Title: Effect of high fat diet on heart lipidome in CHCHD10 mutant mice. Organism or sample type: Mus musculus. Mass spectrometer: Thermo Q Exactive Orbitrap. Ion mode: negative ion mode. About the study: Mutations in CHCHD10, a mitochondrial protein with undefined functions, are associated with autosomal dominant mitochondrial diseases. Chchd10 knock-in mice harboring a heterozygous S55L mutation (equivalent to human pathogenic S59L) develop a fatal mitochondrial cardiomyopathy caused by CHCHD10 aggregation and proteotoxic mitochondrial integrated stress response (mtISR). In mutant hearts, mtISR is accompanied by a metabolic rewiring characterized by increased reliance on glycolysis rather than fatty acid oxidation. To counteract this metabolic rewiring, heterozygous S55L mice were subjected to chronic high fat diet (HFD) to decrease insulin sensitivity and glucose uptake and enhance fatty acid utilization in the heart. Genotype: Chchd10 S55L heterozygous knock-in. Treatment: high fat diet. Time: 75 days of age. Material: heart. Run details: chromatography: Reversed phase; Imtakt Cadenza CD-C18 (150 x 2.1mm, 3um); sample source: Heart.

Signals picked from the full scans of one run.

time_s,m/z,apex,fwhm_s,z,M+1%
1021,1265.982,4.1e5,15,-,-
1021,1537.046,1.9e5,9,-,-
1021,279.232,7.2e4,10,-,-
1022,1573.104,4.8e5,16,1,47
1022,215.390,7.3e4,9,-,-
1023,1594.115,6.1e5,16,1,89
1025,878.553,3.3e5,11,-,-
1025,821.553,3.0e5,15,-,-
1025,1559.051,2.9e5,7,-,-
1025,829.206,1.1e5,10,-,-
1025,203.855,9.6e4,11,-,-
1027,929.537,4.6e5,17,1,42
1027,829.514,2.7e5,11,-,-
1027,207.146,2.7e5,10,-,-
1027,904.608,2.0e5,8,-,-
1028,1538.051,1.2e5,8,-,-
1029,769.557,5.2e5,11,1,35
1029,879.558,2.1e5,11,-,-
1029,912.536,2.0e5,6,1,76
1029,894.546,1.5e5,12,-,-
1029,207.397,1.1e5,10,-,-
1029,938.535,1.1e5,9,-,-
1029,725.512,9.9e4,5,-,-
1030,873.550,2.4e5,12,1,66
1030,958.533,1.9e5,15,1,68
1030,822.565,1.7e5,10,-,-
1030,770.515,1.2e5,8,-,-
1030,758.512,7.7e4,10,-,-
1030,1577.112,5.8e4,7,-,-
1031,740.546,5.8e4,15,-,-
1033,953.537,3.2e5,14,1,51
1033,831.500,1.4e5,14,-,-
1033,964.550,1.3e5,9,-,-
1033,1537.050,1.0e5,10,-,-
1034,856.512,4.0e5,12,1,48
1034,748.563,1.3e5,8,-,-
1034,689.559,1.3e5,10,-,-
1034,909.548,9.6e4,8,-,-
1035,722.514,5.5e5,14,1,61
1035,688.493,4.0e5,9,1,38
1035,840.577,2.8e5,9,1,54
1035,1524.090,2.8e5,17,-,-
1035,858.525,2.4e5,12,1,57
1035,1498.078,2.2e5,8,-,-
1035,1487.033,1.7e5,6,1,110
1035,817.572,1.6e5,7,-,-
1035,1443.087,1.2e5,6,-,-
1035,1015.511,9.5e4,7,-,-
1035,946.581,8.0e4,9,-,-
1035,808.548,5.7e4,6,-,-
1036,1496.068,3.7e5,9,-,-
1036,880.599,3.7e5,22,1,23
1036,823.486,2.1e5,7,-,-
1036,824.487,1.8e5,8,-,-
1036,874.483,1.8e5,7,-,-
1036,923.581,1.3e5,5,-,-
1036,925.442,7.7e4,6,-,-
1037,1266.983,1.2e5,13,-,-
1037,1550.029,1.1e5,5,1,111
1037,1566.962,8.7e4,9,-,-
1038,904.569,4.8e5,13,1,59
1038,801.504,2.5e5,8,-,-
1038,708.498,2.4e5,8,-,-
1038,823.549,2.3e5,7,-,-
1038,868.465,1.7e5,8,-,-
1038,895.575,1.6e5,6,-,-
1038,925.593,1.4e5,6,-,-
1038,753.541,9.4e4,7,-,-
1038,876.496,5.0e4,10,-,-
1040,920.564,6.2e5,14,-,-
1040,1523.088,5.1e5,15,-,-
1040,744.564,4.7e5,11,-,-
1040,922.578,3.5e5,12,-,-
1040,1526.034,3.1e5,7,1,100
1040,1513.047,2.6e5,8,1,81
1040,696.498,2.5e5,7,-,-
1040,822.473,2.1e5,10,-,-
1040,871.584,1.8e5,6,-,-
1040,761.552,1.7e5,7,-,-
1040,1571.102,1.5e5,18,-,-
1040,1582.115,1.3e5,13,-,-
1041,794.567,1.1e5,13,-,-
1041,1545.085,9.1e4,5,-,-
1042,869.567,3.9e5,11,-,-
1042,1556.100,3.1e5,13,1,127
1042,842.549,2.9e5,9,1,70
1042,793.554,2.4e5,15,-,-
1042,699.496,1.0e5,6,-,-
1042,1491.113,5.3e4,5,-,-
1043,561.523,4.3e5,8,1,33
1043,1552.050,4.3e5,10,1,94
1043,1539.059,3.6e5,7,1,49
1043,827.520,3.5e5,11,-,-
1043,894.481,2.5e5,10,-,-
1043,900.499,2.0e5,11,-,-
1043,765.083,1.2e5,10,-,-
1043,763.980,1.1e5,10,-,-
1044,921.567,3.2e5,11,-,-
1044,776.521,2.9e5,6,-,-
1044,745.566,2.1e5,10,-,-
